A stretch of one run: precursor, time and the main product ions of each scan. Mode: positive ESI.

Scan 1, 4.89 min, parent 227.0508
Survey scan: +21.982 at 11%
69.074 11
70.065 100
72.083 11
79.920 11
82.067 11
84.049 11
85.000 11
96.083 22
98.981 11
102.105 11
103.011 22
112.057 22
116.078 22
136.050 11
147.004 11
152.044 11
153.136 10
154.014 10
155.937 10
156.888 10
157.095 11
162.011 10
162.964 10
163.125 11
168.144 10
168.890 10
171.003 10
173.128 10
174.836 10
175.079 10
181.230 10
183.945 10
185.022 10
185.814 10
197.212 10
198.794 10

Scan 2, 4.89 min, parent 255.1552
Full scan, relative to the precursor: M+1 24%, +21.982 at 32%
54.988 2
56.967 5
68.050 5
70.069 49
71.954 2
72.082 9
72.961 7
83.063 7
93.047 7
94.054 2
95.063 5
98.976 100
105.999 9
110.074 42
111.058 5
112.053 2
116.993 2
123.057 5
127.046 2
136.011 12
138.029 2
144.983 2
152.006 5
154.024 19
154.943 2
156.086 5
164.121 2
168.046 5
168.956 2
169.130 2
172.044 2
172.947 2
192.082 2
196.033 5
209.119 2
214.046 54

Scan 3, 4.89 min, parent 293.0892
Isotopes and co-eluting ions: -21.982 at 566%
41.035 50
49.906 100
56.966 50
70.065 50
72.084 50
98.096 50
98.983 100
101.059 50
110.074 50
154.017 50
156.972 50
172.080 100
190.173 43
191.909 43
192.042 43
196.817 43
197.006 43
197.865 43
203.947 43
205.070 43
206.122 43
206.823 43
209.129 43
209.880 43
213.817 43
214.046 43
217.160 43
217.756 43
218.202 43
219.125 43
221.148 43
222.167 43
223.264 43
231.050 43
231.832 43
276.099 50

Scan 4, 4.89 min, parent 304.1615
70.066 39
84.045 2
116.074 100
130.054 17

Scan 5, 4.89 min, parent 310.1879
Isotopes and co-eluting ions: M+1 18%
70.066 100
81.047 2
98.062 14
116.072 45
122.076 23
123.079 15
126.056 15
130.059 3
136.012 5
140.054 5
154.021 12
167.122 7
170.069 44
171.073 46
172.033 5
180.074 2
188.079 13
189.087 22
195.117 2
198.085 2
213.132 54
223.085 3
251.085 2
269.092 16

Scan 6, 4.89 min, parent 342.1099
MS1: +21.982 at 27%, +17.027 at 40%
44.017 5
70.071 15
81.075 10
85.034 5
96.082 5
97.994 31
116.071 10
118.072 5
122.076 10
123.079 10
124.010 15
126.061 5
136.009 5
139.025 5
142.091 15
154.024 19
166.026 5
167.116 5
168.040 5
170.069 15
171.067 19
181.099 5
183.052 100
188.081 10
189.087 10
191.886 5
196.949 5
201.063 10
213.140 19
227.043 15
229.163 10
237.165 15
239.078 15
251.081 10
269.096 10
283.187 10

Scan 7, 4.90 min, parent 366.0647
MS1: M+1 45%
48.990 3
70.068 56
72.088 3
86.099 6
110.076 3
116.077 100
118.058 3
124.012 3
136.009 3
137.863 3
138.057 3
148.992 3
183.048 6
236.851 3
239.076 3
243.900 3
244.007 3
248.717 3
253.136 3
262.109 3
270.082 3
275.721 3
283.175 3
292.308 3
296.716 3
306.095 3
307.000 3
307.146 3
310.715 3
322.190 3
323.786 3
325.057 3
328.074 3
342.249 3
348.040 3
364.078 3

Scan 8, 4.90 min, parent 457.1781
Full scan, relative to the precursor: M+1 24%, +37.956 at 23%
70.065 15
79.089 15
116.071 30
126.163 15
134.017 30
141.918 15
183.052 60
220.826 15
227.045 60
235.124 15
248.876 15
266.321 15
281.091 74
285.039 15
296.080 15
298.115 100
309.277 15
324.097 15
329.098 15
329.807 13
330.190 13
330.394 13
331.373 13
332.116 13
332.902 13
334.803 13
335.109 15
340.077 15
340.790 15
341.117 15
342.107 84
360.059 15
375.038 15
382.153 15
416.139 15
422.216 15

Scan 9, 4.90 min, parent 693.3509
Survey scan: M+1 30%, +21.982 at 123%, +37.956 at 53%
40.926 25
65.974 11
183.047 13
191.106 13
239.275 13
249.231 13
257.102 13
260.167 13
291.163 13
298.105 13
342.122 25
348.166 13
367.069 13
372.129 13
383.897 13
393.905 13
457.156 13
458.226 13
474.380 13
475.256 13
481.073 13
485.243 25
503.258 25
530.341 13
555.651 13
569.558 13
576.120 25
576.572 13
577.643 13
581.655 13
586.291 13
604.299 63
604.579 13
633.172 13
675.304 25
693.343 100

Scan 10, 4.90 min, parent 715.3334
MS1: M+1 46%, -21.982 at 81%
42.037 4
53.003 4
70.065 4
107.052 4
108.144 4
113.935 4
194.786 4
213.230 4
287.877 4
373.133 7
377.030 4
383.011 4
384.032 4
411.810 4
419.690 4
423.334 4
424.301 4
440.268 4
472.084 4
505.297 4
520.728 3
522.898 3
538.190 4
554.270 4
564.828 4
589.327 4
600.102 4
626.549 4
644.290 4
655.151 4
663.838 4
693.343 7
697.346 4
702.290 4
713.121 4
715.341 100

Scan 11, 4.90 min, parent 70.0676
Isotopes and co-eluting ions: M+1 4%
40.915 1
41.040 12
42.035 2
43.057 7
44.052 2
45.034 1
45.915 1
49.994 1
51.028 1
52.023 1
53.040 3
54.011 2
55.035 1
58.027 1
60.981 1
65.917 1
67.041 1
68.052 15
70.068 100

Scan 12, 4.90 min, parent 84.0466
41.040 20
42.035 100
43.020 60
44.024 20
46.062 20
47.921 17
51.944 17
53.018 17
54.033 17
56.051 80
57.985 17
60.036 17
63.066 17
66.037 17
67.936 17
69.057 17
70.066 80
73.000 17
74.057 20
78.007 17
79.093 17
79.934 17
80.936 17
84.045 80

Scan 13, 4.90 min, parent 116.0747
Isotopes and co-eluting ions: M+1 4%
43.055 2
70.069 100

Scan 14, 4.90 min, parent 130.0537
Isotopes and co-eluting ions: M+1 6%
70.068 100

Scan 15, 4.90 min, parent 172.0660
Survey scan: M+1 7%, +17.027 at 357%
41.040 12
44.070 12
46.069 12
48.954 12
50.917 12
56.052 14
56.960 12
57.983 12
64.975 12
65.950 12
68.951 12
70.064 29
70.963 12
72.901 12
84.049 100
97.071 14
110.028 12
114.069 14
116.149 12
117.058 12
119.016 12
120.977 14
122.842 12
125.069 14
126.108 14
130.053 29
133.086 12
135.852 12
136.008 12
136.129 12
138.018 12
138.947 12
140.051 12
141.046 14
154.063 14
168.898 14

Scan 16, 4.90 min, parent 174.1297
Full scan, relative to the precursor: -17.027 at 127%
41.039 7
41.964 3
43.020 19
45.034 14
46.066 91
56.052 7
57.047 10
69.035 17
70.066 29
71.062 60
74.011 3
80.042 3
83.059 3
84.041 3
86.061 17
87.047 100
88.091 7
97.082 3
101.019 17
104.072 7
116.072 7
125.075 3
128.106 7
129.075 3
130.839 3
131.072 3
132.048 3
136.103 3
138.028 3
138.171 3
139.946 3
141.042 3
144.083 3
144.880 3
147.117 3
151.046 3

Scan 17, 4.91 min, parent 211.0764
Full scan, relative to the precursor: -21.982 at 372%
56.049 7
56.967 7
81.033 7
84.045 100
120.015 6
122.034 6
122.883 6
124.997 15
129.007 6
130.049 29
134.111 6
135.029 6
136.045 6
137.075 6
138.861 6
139.822 6
139.943 6
141.159 6
144.975 6
147.101 6
151.051 7
155.088 6
156.916 6
160.054 6
160.912 6
161.859 7
163.905 6
165.032 6
166.048 6
169.057 6
173.841 6
175.057 6
176.081 6
178.054 6
178.931 6
194.084 15

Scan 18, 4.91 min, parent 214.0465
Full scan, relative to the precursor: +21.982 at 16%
54.987 8
56.964 5
70.066 36
71.953 3
95.061 3
98.976 100
105.997 12
136.011 10
152.003 3
154.024 3
214.048 3

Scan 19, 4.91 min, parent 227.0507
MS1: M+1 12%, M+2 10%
55.987 20
69.011 20
70.066 40
81.046 20
84.045 60
85.000 20
92.049 20
98.976 100
103.009 40
109.066 20
112.056 60
113.004 40
116.072 20
121.058 20
136.006 20
136.994 20
138.069 17
139.936 17
141.067 17
142.074 17
146.936 17
149.944 17
151.067 17
151.975 17
152.112 17
152.816 17
154.019 20
160.081 17
160.971 17
164.056 17
165.075 17
165.820 17
166.115 17
167.069 20
168.144 17
181.071 20

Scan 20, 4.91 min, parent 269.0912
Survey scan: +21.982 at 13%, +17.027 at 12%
70.070 36
72.959 24
81.049 12
82.053 12
83.064 24
105.997 36
110.076 84
122.071 36
123.059 12
124.085 24
136.009 36
137.052 36
138.028 24
144.093 24
152.010 24
153.862 12
154.021 100
156.079 60
163.947 12
171.198 10
172.033 12
173.041 10
173.839 10
176.137 10
177.114 12
178.065 10
178.170 10
179.170 10
181.961 10
182.162 10
207.946 12
248.947 12
251.085 24
262.963 12
263.108 12
269.092 24

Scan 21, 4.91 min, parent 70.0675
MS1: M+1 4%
40.924 1
41.040 7
42.035 2
43.056 7
44.051 2
44.937 1
45.930 1
47.010 1
48.962 1
49.945 1
51.022 1
51.922 1
53.041 2
54.035 1
54.905 1
55.042 1
55.890 1
56.046 1
65.911 1
68.052 12
70.068 100

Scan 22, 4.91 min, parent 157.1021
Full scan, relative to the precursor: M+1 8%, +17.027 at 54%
42.035 11
70.066 100
98.977 5
116.075 3
157.102 4

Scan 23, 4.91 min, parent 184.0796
41.041 3
43.040 3
45.035 3
56.051 3
57.071 3
60.081 14
70.068 26
71.072 7
71.952 3
76.073 3
77.041 3
78.046 3
79.048 3
83.000 100
84.071 3
84.996 3
86.100 14
89.987 3
91.059 10
92.065 7
93.050 3
95.064 3
96.055 3
97.057 3
98.986 14
101.009 17
101.969 3
110.076 14
111.007 39
112.105 3
113.003 3
119.057 7
121.058 10
125.004 25
136.080 7
138.085 10

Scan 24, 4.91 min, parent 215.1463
50.020 3
58.067 8
60.085 6
67.052 3
70.068 14
71.072 3
72.083 100
79.083 3
81.073 6
83.004 6
92.052 3
98.065 6
98.977 14
100.081 3
100.961 3
106.054 3
106.998 3
110.073 6
111.047 3
112.080 11
112.926 3
116.071 3
118.089 3
128.078 3
128.930 2
129.921 2
130.944 2
137.008 2
137.853 2
138.163 2
155.029 6
156.074 6
172.951 3
174.917 3
203.187 3
215.143 19

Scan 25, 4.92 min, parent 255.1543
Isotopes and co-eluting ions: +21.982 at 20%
54.988 3
56.969 3
70.066 48
72.077 7
83.069 3
84.963 3
93.041 3
95.060 3
98.977 100
100.024 3
105.996 3
110.073 69
111.052 3
123.057 3
123.985 3
136.011 10
154.024 10
154.938 7
156.084 7
157.094 3
167.818 3
168.033 7
169.807 3
170.056 3
172.028 3
172.163 3
174.032 3
195.145 3
196.139 3
198.808 3
209.123 3
214.048 17
215.147 7
231.169 3
235.036 3
240.185 3

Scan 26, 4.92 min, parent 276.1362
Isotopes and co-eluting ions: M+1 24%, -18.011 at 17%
56.962 10
59.001 19
60.047 10
62.895 10
67.054 10
70.068 10
72.085 19
79.053 10
86.010 29
87.028 10
91.054 19
93.071 29
95.091 10
97.016 19
98.977 100
100.967 19
104.993 10
107.088 19
109.100 10
110.076 19
117.069 10
119.086 19
127.082 10
128.039 10
129.051 10
132.012 10
135.085 19
137.093 10
141.079 10
154.126 19
155.022 10
156.031 10
165.999 19
169.080 19
172.139 19
212.111 19

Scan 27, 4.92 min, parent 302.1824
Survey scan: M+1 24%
51.982 6
70.066 100
72.079 11
86.101 11
98.977 6
100.076 6
105.062 6
106.044 6
108.030 6
116.071 17
117.878 6
125.048 6
126.997 6
133.005 6
147.991 11
151.120 6
154.089 11
160.040 6
169.139 72
172.943 6
176.046 11
184.086 6
186.080 11
187.879 6
191.024 6
192.038 6
197.133 6
202.031 6
205.119 11
209.776 5
220.033 11
262.972 6
270.209 6
283.764 6
285.847 6
295.044 6

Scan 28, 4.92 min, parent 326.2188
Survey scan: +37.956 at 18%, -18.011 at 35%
59.052 18
70.068 100
72.082 9
86.101 9
98.066 9
110.079 9
116.080 26
123.040 9
136.078 9
154.019 18
156.079 9
165.061 9
169.122 9
170.054 18
183.146 9
185.946 9
194.090 9
211.144 9
213.124 35
223.113 18
225.029 9
226.201 9
229.178 18
232.188 8
232.768 8
234.057 8
236.030 8
237.754 8
239.126 18
242.169 9
265.109 9
269.798 9
285.130 26
291.340 9
299.361 9
303.235 9

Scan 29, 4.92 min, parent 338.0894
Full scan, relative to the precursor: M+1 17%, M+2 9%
50.053 3
60.084 6
70.068 6
71.073 6
86.099 43
104.109 100
116.071 3
118.095 3
130.049 3
133.034 3
155.094 3
160.914 6
162.962 9
179.145 3
183.096 3
209.022 3
213.126 3
220.044 3
227.066 3
228.810 3
237.076 3
244.845 3
245.851 3
246.122 3
250.266 3
250.758 3
252.006 3
253.272 3
253.816 3
256.013 3
256.807 3
268.090 3
278.062 3
279.014 12
308.092 3
319.228 3

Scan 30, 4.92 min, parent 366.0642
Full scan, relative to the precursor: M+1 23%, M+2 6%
70.066 44
86.096 2
101.060 2
104.105 2
116.072 100
123.054 2
132.077 2
156.084 2
157.873 2
163.132 2
186.090 2
200.217 2
208.023 4
232.113 2
251.038 4
253.129 2
274.257 2
279.016 2
280.104 2
289.032 2
310.760 2
323.870 4
325.062 2
330.027 2
349.150 2
356.922 2

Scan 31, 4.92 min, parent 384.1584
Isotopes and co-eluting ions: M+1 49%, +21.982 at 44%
70.069 10
89.068 5
93.070 5
103.977 5
116.077 15
126.919 5
154.019 15
172.022 5
202.009 5
214.033 5
220.870 5
223.083 5
226.046 5
233.073 5
238.950 4
240.026 4
240.237 4
241.112 5
241.734 4
241.837 4
244.032 5
265.098 10
265.849 4
269.094 100
271.101 4
272.923 4
277.099 4
277.952 4
278.059 4
280.029 4
282.899 4
283.144 4
287.105 20
310.027 5
311.990 5
317.320 5

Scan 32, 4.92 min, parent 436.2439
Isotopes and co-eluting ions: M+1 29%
60.044 25
71.090 25
74.061 50
84.041 25
85.993 25
104.083 25
116.074 75
118.069 25
126.059 100
134.147 25
138.061 50
144.071 50
186.079 100
190.002 50
204.101 50
215.143 50
216.072 25
233.161 75
233.784 25
269.087 50
272.805 25
275.208 50
277.064 25
285.137 25
309.965 25
314.176 21
314.347 21
315.694 25
316.004 21
317.254 21
321.025 25
339.919 25
365.783 25
369.423 25
403.954 25
422.684 25

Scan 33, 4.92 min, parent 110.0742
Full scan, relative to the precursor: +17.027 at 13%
40.012 50
41.957 43
44.998 43
46.899 43
49.062 43
51.989 50
53.012 43
54.024 50
55.056 43
56.049 50
56.990 43
58.036 43
60.010 43
61.004 43
62.916 43
64.898 43
65.930 43
66.037 50
66.887 43
67.015 43
69.030 43
70.089 43
71.905 43
78.001 43
79.983 43
81.046 43
82.105 43
83.065 100
83.895 43
84.942 43
85.049 43
90.967 43
91.129 43
91.883 43
92.080 50
93.054 43

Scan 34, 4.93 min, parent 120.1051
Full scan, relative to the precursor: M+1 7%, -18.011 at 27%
42.036 2
43.019 15
44.049 6
45.059 6
55.055 6
58.067 100
59.074 46
60.083 10
61.031 3
74.099 2
77.043 3
91.058 2
102.096 92
103.058 3
120.104 4

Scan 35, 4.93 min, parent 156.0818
40.963 14
45.007 12
45.950 12
46.985 12
53.036 14
55.933 14
56.048 28
56.967 42
58.064 70
59.073 56
59.954 14
66.034 28
72.081 70
72.939 28
77.110 14
81.050 14
82.053 28
83.064 76
85.078 28
93.048 92
95.063 28
99.019 14
102.094 87
106.073 12
110.076 100
110.959 12
112.923 12
113.935 12
114.950 12
117.039 14
118.073 28
119.070 12
120.105 12
123.929 12
124.918 12
129.032 14

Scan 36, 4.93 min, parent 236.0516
41.025 50
41.911 43
43.017 43
47.898 43
51.081 43
56.967 100
59.060 50
70.063 50
75.036 50
87.044 50
90.056 50
91.053 50
102.037 50
106.003 100
110.074 50
131.056 50
136.008 50
145.078 50
150.122 100
151.189 43
152.008 43
152.999 43
153.152 43
153.913 43
154.023 100
156.935 43
158.910 43
163.070 43
164.839 50
165.156 43
165.947 50
168.810 43
172.059 43
175.196 50
190.157 50
209.874 50

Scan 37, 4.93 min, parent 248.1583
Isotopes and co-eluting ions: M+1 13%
56.966 30
59.051 15
60.086 15
79.986 15
81.036 15
83.975 15
85.034 100
86.975 15
89.935 15
98.977 15
103.039 95
105.957 15
136.003 15
146.924 15
154.019 15
159.041 15
160.814 15
171.905 13
174.123 13
176.172 13
179.025 13
179.955 13
181.031 13
182.811 13
184.151 13
187.960 13
188.066 13
188.817 13
191.034 13
192.073 13
193.089 13
198.016 13
205.987 30
226.055 15
237.187 15
238.822 15

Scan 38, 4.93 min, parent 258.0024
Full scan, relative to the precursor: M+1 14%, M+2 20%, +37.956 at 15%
70.066 13
81.078 4
85.872 4
86.061 13
94.931 9
98.977 100
120.001 4
127.036 4
131.056 4
141.121 4
143.088 9
152.058 4
154.065 4
157.023 9
159.000 4
167.796 4
169.053 4
178.157 4
179.795 4
179.910 4
180.038 9
181.094 4
183.062 4
183.901 4
184.083 4
185.054 4
186.973 4
189.056 4
190.012 4
194.057 4
198.067 13
204.037 9
204.210 4
207.033 4
225.088 4
245.989 4

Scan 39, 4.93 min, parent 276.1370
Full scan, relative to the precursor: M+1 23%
63.887 6
68.958 6
72.044 6
80.052 6
86.009 12
87.026 6
93.073 6
94.938 6
95.087 6
98.979 100
99.984 6
115.138 6
117.077 6
120.012 6
127.060 6
130.043 6
132.019 12
133.043 6
148.083 6
151.055 6
151.996 6
154.127 12
156.035 6
158.027 6
160.902 6
174.138 6
184.016 6
195.086 6
199.111 6
209.878 6
212.126 6
216.061 6
230.090 6
233.180 6
243.942 6
258.117 6

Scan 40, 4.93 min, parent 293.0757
72.083 50
73.089 50
84.043 50
94.934 50
98.097 100
98.977 100
101.059 50
129.075 50
172.087 100
176.886 100
177.076 43
184.075 43
184.944 43
185.238 43
187.202 43
187.887 50
189.050 43
190.196 43
191.168 43
191.981 43
192.106 43
192.769 43
194.900 43
200.068 43
203.225 50
207.053 43
208.119 43
209.203 43
210.074 43
211.976 43
212.142 43
220.945 43
250.071 50
250.923 50
251.883 50
261.284 50

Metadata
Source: Homo sapiens
Mass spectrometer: ABI Sciex 6600 TripleTOF
Study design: Untargeted metabolomics of MCF-7 breast cancer cells comparing control cells with YEATS4 knockdown cells. The study tests how this histone crotonylation reader affects fatty acid metabolism. Pooled QC samples were also run.
Material: breast cancer cells
Genotype: YEATS4 knockdown
Strain: MCF-7
Sample: sample source: MCF-7 cell
Data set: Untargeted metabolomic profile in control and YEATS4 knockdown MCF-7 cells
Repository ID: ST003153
